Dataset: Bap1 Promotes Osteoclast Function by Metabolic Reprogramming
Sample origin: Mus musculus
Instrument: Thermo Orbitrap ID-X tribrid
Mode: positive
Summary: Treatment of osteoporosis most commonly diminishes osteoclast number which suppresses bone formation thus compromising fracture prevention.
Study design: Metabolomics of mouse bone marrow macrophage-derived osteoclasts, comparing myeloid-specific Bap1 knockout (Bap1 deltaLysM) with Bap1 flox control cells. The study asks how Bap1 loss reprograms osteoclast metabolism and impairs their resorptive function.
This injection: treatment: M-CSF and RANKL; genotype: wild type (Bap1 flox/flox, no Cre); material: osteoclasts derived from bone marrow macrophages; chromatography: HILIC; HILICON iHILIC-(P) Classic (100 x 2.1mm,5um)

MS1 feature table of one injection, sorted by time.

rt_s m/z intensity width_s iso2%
707 862.812 1.1e4 9 -
707 476.828 1.0e4 10 -
707 342.898 9.0e3 10 -
709 464.883 1.9e5 14 -
709 184.920 1.7e5 7 -
709 552.811 1.6e5 10 -
709 800.812 1.2e5 12 -
709 698.793 1.1e5 10 -
709 358.893 1.0e5 14 -
709 822.794 8.5e4 10 -
709 380.901 7.6e4 14 -
709 884.794 7.2e4 10 -
709 173.478 6.4e4 17 -
709 234.911 6.1e4 14 -
709 356.913 5.9e4 15 -
709 168.950 3.2e4 17 -
709 707.812 3.1e4 9 -
709 400.903 2.8e4 12 -
709 643.839 2.4e4 7 -
709 592.803 2.4e4 9 -
709 718.803 2.4e4 7 -
709 844.775 1.8e4 7 -
709 68.727 1.5e4 15 -
709 68.728 1.5e4 15 -
709 85.221 1.0e4 10 -
709 85.220 9.9e3 12 -
711 716.830 2.2e5 12 -
711 128.951 2.1e5 14 -
711 252.928 1.2e5 14 -
711 236.922 7.9e4 15 -
711 250.949 7.8e4 14 -
711 296.918 7.2e4 14 -
711 234.925 5.8e4 10 -
711 968.775 3.0e4 12 -
711 788.790 1.8e4 7 -
711 84.911 1.8e4 21 -
711 726.793 1.8e4 17 -
711 715.798 1.4e4 12 -
711 704.808 1.1e4 7 -
711 516.833 1.1e4 10 -
711 398.885 1.1e4 7 -
711 484.886 9.9e3 10 -
713 168.944 1.4e5 17 -
713 692.785 1.0e5 10 -
713 816.786 3.7e4 10 -
713 838.766 3.0e4 9 -
713 900.767 2.2e4 9 -
713 234.929 1.9e4 12 -
713 642.811 1.9e4 15 -
713 274.925 1.9e4 10 -
713 922.751 1.5e4 7 -
713 798.749 1.5e4 9 -
713 250.899 1.3e4 17 -
713 794.804 1.2e4 9 -
713 274.936 1.2e4 16 -
714 502.839 1.7e5 12 7
714 586.821 1.7e5 10 -
714 524.821 1.6e5 12 -
714 670.804 1.2e5 12 -
714 648.822 1.2e5 10 -
714 608.803 1.0e5 12 -
714 564.839 1.0e5 12 -
714 480.857 9.4e4 12 -
714 546.803 8.9e4 10 -
714 732.804 7.7e4 10 -
714 502.813 7.5e4 10 -
714 630.785 6.7e4 10 -
714 568.785 5.4e4 10 -
714 714.768 4.8e4 10 -
714 754.785 4.6e4 12 -
714 332.895 3.8e4 12 -
714 626.839 3.0e4 10 -
714 438.859 2.3e4 14 -
714 372.887 2.2e4 14 -
714 652.767 2.0e4 9 -
714 720.778 1.5e4 15 -
714 526.819 1.5e4 7 -
714 442.836 1.3e4 9 -
716 334.874 2.5e5 15 -
716 128.957 1.0e5 21 -
716 128.958 8.9e4 9 -
716 542.857 8.1e4 10 -
716 186.918 7.4e4 15 -
716 686.777 6.5e4 14 -
716 664.795 6.0e4 14 -
716 268.902 5.4e4 15 -
716 562.776 4.0e4 12 -
716 144.924 4.0e4 7 -
716 708.759 3.9e4 10 -
716 748.777 3.7e4 12 -
716 518.787 3.4e4 10 -
716 710.821 3.1e4 12 -
716 396.874 3.0e4 14 -
716 770.759 2.6e4 10 -
716 730.741 2.3e4 9 -
716 336.872 2.1e4 10 -
716 832.760 2.0e4 10 -
716 374.867 1.9e4 15 -
716 250.884 1.9e4 10 -
716 776.767 1.8e4 10 -
716 420.854 1.5e4 9 -
716 688.777 1.3e4 12 -
716 854.742 1.3e4 10 -
716 226.910 1.2e4 12 -
716 330.877 1.1e4 10 -
716 668.741 1.1e4 10 -
716 250.902 1.0e4 14 -
716 792.741 8.5e3 9 -
718 412.822 2.0e5 14 14
718 456.812 1.2e5 12 -
718 478.794 1.2e5 12 -
718 224.912 1.2e5 15 -
718 350.848 1.2e5 14 -
718 434.830 1.2e5 14 -
718 518.813 8.0e4 14 -
718 540.795 6.7e4 12 -
718 602.795 6.7e4 12 -
718 580.813 5.7e4 14 -
718 624.777 5.6e4 14 -
718 558.831 5.1e4 10 -
718 646.759 3.6e4 10 -
718 724.733 3.0e4 10 -
718 312.892 2.4e4 12 -
718 578.751 2.4e4 9 -
718 662.733 2.2e4 12 -
718 480.792 2.1e4 9 -
718 764.751 1.6e4 10 -
718 240.886 1.5e4 14 -
718 458.810 1.4e4 10 -
718 746.716 1.4e4 7 -
718 786.734 1.2e4 9 -
718 186.924 1.2e4 12 -
718 452.802 1.1e4 12 -
719 94.930 1.7e5 9 -
719 388.804 1.2e5 14 -
719 428.796 6.3e4 12 -
719 494.768 5.2e4 12 -
719 202.892 4.9e4 16 -
719 144.931 4.4e4 10 -
719 496.831 4.4e4 16 -
719 472.786 4.1e4 14 -
719 618.769 3.6e4 12 -
719 702.751 3.4e4 12 -
719 680.769 3.2e4 12 -
719 534.787 3.0e4 12 -
719 584.759 3.0e4 10 -
719 390.802 3.0e4 10 -
719 96.928 2.2e4 22 -
719 348.869 2.2e4 12 -
719 404.778 2.1e4 12 -
719 250.899 2.0e4 12 -
719 574.805 1.8e4 12 -
719 352.846 1.7e4 14 -
719 160.898 1.6e4 9 -
719 496.767 1.5e4 9 -
719 454.833 1.4e4 19 -
719 430.795 1.4e4 10 -
719 542.793 1.4e4 9 -
719 328.866 1.3e4 10 -
719 582.812 1.2e4 10 -
719 534.760 1.2e4 10 -
719 520.811 1.2e4 10 -
721 282.840 2.2e5 14 22
721 322.832 2.0e5 12 -
721 450.804 4.6e4 14 -
721 144.931 4.5e4 16 -
721 324.830 4.1e4 12 -
721 173.479 3.8e4 14 -
721 596.787 3.3e4 12 -
721 338.806 2.9e4 14 -
721 640.751 2.6e4 12 -
721 80.954 2.6e4 17 -
721 556.768 2.4e4 12 -
721 128.961 2.1e4 24 -
721 412.848 1.7e4 12 -
721 144.933 1.7e4 14 -
721 436.828 1.7e4 16 -
721 382.796 1.4e4 10 -
721 510.742 1.3e4 12 -
721 488.760 1.3e4 10 -
721 444.770 1.2e4 10 -
721 368.820 1.1e4 9 -
721 474.784 1.1e4 12 -
721 218.866 1.0e4 14 -
721 600.732 1.0e4 10 -
721 300.812 9.5e3 12 -
723 176.875 2.2e5 18 -
723 216.868 5.1e4 16 -
723 366.822 4.0e4 14 -
723 178.873 3.8e4 18 -
723 298.813 2.8e4 12 -
723 512.805 2.7e4 12 -
723 342.847 1.7e4 16 -
723 318.829 1.6e4 30 -
723 612.761 1.3e4 11 -
723 284.876 1.3e4 14 -
723 656.724 1.0e4 10 -
723 634.743 9.4e3 12 -
723 386.837 8.8e3 20 -
725 160.905 1.6e4 16 -
725 358.821 1.1e4 16 -
726 280.873 4.6e4 37 -
726 302.855 3.1e4 20 -
728 94.930 1.4e5 13 -
728 236.909 3.8e4 30 -
728 296.847 2.1e4 28 -
730 176.971 1.1e5 9 -
730 258.891 4.5e4 37 -
732 274.865 1.7e4 26 -
734 252.883 1.0e4 17 -
736 92.037 1.4e5 17 -
738 98.071 2.4e5 36 -
738 138.091 2.1e5 25 -
738 146.980 1.7e5 10 -
738 146.165 9.5e4 34 -
738 198.953 6.5e4 26 -
738 112.112 1.9e4 30 -
740 129.139 1.3e4 44 -
742 102.128 5.7e4 19 -
743 146.980 1.5e5 12 -
743 105.045 1.2e4 85 -
745 151.097 1.2e4 156 -
747 92.037 1.4e5 15 -
747 115.087 7.2e4 61 -
747 74.096 3.3e4 46 -
747 91.029 2.7e4 122 -
747 434.855 1.1e4 50 -
749 124.087 4.3e4 38 15
749 83.060 4.1e4 40 -
749 456.837 1.2e4 25 -
749 104.037 8.3e3 43 -
751 98.071 2.3e5 8 -
751 212.095 2.0e5 30 -
751 146.980 1.5e5 15 -
751 198.953 7.1e4 13 -
751 286.881 2.4e4 46 -
751 207.124 1.0e4 117 -
753 264.899 4.8e4 77 -
753 326.873 8.3e3 44 -
759 146.165 4.9e4 17 -
759 462.845 1.8e4 65 -
761 123.055 1.8e5 23 -
763 74.096 3.3e4 8 -
765 102.128 4.8e4 12 -
765 440.863 2.7e4 91 -
767 98.071 2.2e5 15 -
768 176.093 6.0e4 74 -
768 144.981 1.4e4 15 -
768 158.154 1.2e4 58 -
768 194.085 1.1e4 77 -
770 212.095 2.3e5 29 -
770 146.980 1.4e5 17 -
774 128.954 7.2e4 12 -
774 173.479 1.2e4 48 -
776 202.925 9.7e3 29 -
778 98.071 2.3e5 10 -
780 74.096 3.7e4 19 -
784 99.075 1.0e4 81 -
786 146.980 1.5e5 23 -
786 92.037 9.5e4 62 -
786 198.953 8.1e4 40 -
786 102.128 5.7e4 23 -
786 235.913 2.3e4 112 -
790 212.095 2.2e5 13 -
790 90.091 3.4e4 106 -
792 98.071 2.3e5 15 -
792 188.176 9.3e4 60 -
792 132.077 8.9e3 29 -
792 616.827 8.9e3 100 -
793 138.091 1.9e5 31 -
793 74.096 4.0e4 6 -
793 171.149 1.9e4 75 -
793 276.196 1.7e4 110 -
795 136.062 5.6e4 12 -
795 222.149 1.1e4 119 -
799 189.179 8.5e3 69 -
801 141.114 1.5e4 8 -
803 138.091 2.0e5 15 -
803 233.915 2.4e4 110 -
805 212.095 2.5e5 29 -
805 98.071 2.3e5 21 -
805 123.055 1.9e5 52 -
805 115.087 6.9e4 13 -
805 114.066 6.9e4 35 -
805 171.113 6.3e4 52 -
805 228.196 1.6e4 112 -
807 102.128 5.5e4 38 -
813 103.956 9.0e3 100 -
816 83.060 3.6e4 12 -
818 123.055 2.0e5 6 -
818 138.091 1.9e5 12 -
818 188.176 7.0e4 21 -
818 171.113 5.5e4 19 -
818 111.067 1.3e4 77 -
828 136.062 5.5e4 16 -
830 98.071 2.2e5 29 -
830 138.091 1.7e5 27 -
830 115.087 6.6e4 33 -
830 171.113 5.3e4 18 -
830 173.479 1.2e4 25 -
834 202.078 1.5e5 8 -
834 173.478 5.7e4 14 -
834 81.045 2.0e4 132 -
834 528.899 1.2e4 33 -
834 247.166 1.2e4 21 -
834 206.154 1.1e4 66 -
834 178.123 1.1e4 129 -
834 376.893 1.1e4 72 -
834 574.826 8.7e3 14 -
834 618.803 8.7e3 45 -
840 171.113 6.2e4 12 -
840 136.062 5.4e4 14 -
842 88.112 3.1e4 12 -
844 131.118 4.4e4 21 -
846 123.055 1.9e5 29 -
846 343.646 9.2e3 27 -
850 122.097 2.3e5 14 -
851 123.055 1.9e5 10 -
851 114.066 6.4e4 12 -
851 343.145 4.3e4 23 -
851 202.925 8.4e3 29 -
857 115.087 4.5e4 8 -
859 144.982 1.5e5 18 -
861 123.055 2.2e5 20 -
867 136.062 5.1e4 10 -
867 508.286 1.3e4 23 -
869 98.071 1.6e5 14 -
869 194.085 2.0e4 64 -
875 171.113 6.2e4 20 -
877 131.118 4.5e4 39 -
879 123.055 2.3e5 18 -
879 198.953 1.0e5 66 -
881 122.096 1.9e5 6 -
881 98.071 1.6e5 14 -
885 74.096 4.3e4 14 -
887 136.062 5.4e4 10 -
889 123.055 2.2e5 10 -
891 138.091 1.5e5 18 -
891 151.096 1.2e4 14 -
892 198.953 9.6e4 12 -
894 122.097 2.4e5 12 -
900 123.055 2.3e5 8 -
900 138.091 1.6e5 8 -
900 198.953 9.6e4 10 -
900 171.113 6.5e4 27 -
900 136.062 6.0e4 16 -
900 194.084 1.6e4 10 -
902 98.071 1.9e5 17 -
902 84.045 2.7e4 12 -
906 144.982 2.4e5 12 -
906 194.085 1.4e4 15 -
908 83.061 3.7e4 19 -
910 123.055 2.1e5 8 -
910 138.091 1.8e5 8 -
910 146.980 1.4e5 37 -
910 171.113 6.9e4 8 -
910 102.128 3.9e4 15 -
914 123.055 2.0e5 14 -
914 278.694 1.0e5 23 -
916 146.980 1.3e5 12 -
916 136.062 5.3e4 14 -
918 74.097 3.8e4 10 -
922 123.055 2.1e5 12 -
922 124.087 2.7e4 87 -
922 173.478 1.2e4 27 -
922 103.956 8.6e3 66 -
923 98.071 1.9e5 19 -
931 171.113 6.2e4 10 -
933 146.980 1.2e5 17 -
933 198.953 8.7e4 29 -
933 194.085 1.6e4 17 -
935 123.055 2.2e5 25 -
935 138.091 1.7e5 14 -
935 74.096 5.8e4 39 -
935 136.062 5.4e4 23 -
935 100.076 4.1e4 232 -
935 83.060 3.7e4 14 -
947 138.091 1.8e5 15 -
947 146.980 1.4e5 25 -
947 198.953 7.0e4 8 -
950 194.085 1.5e4 17 -
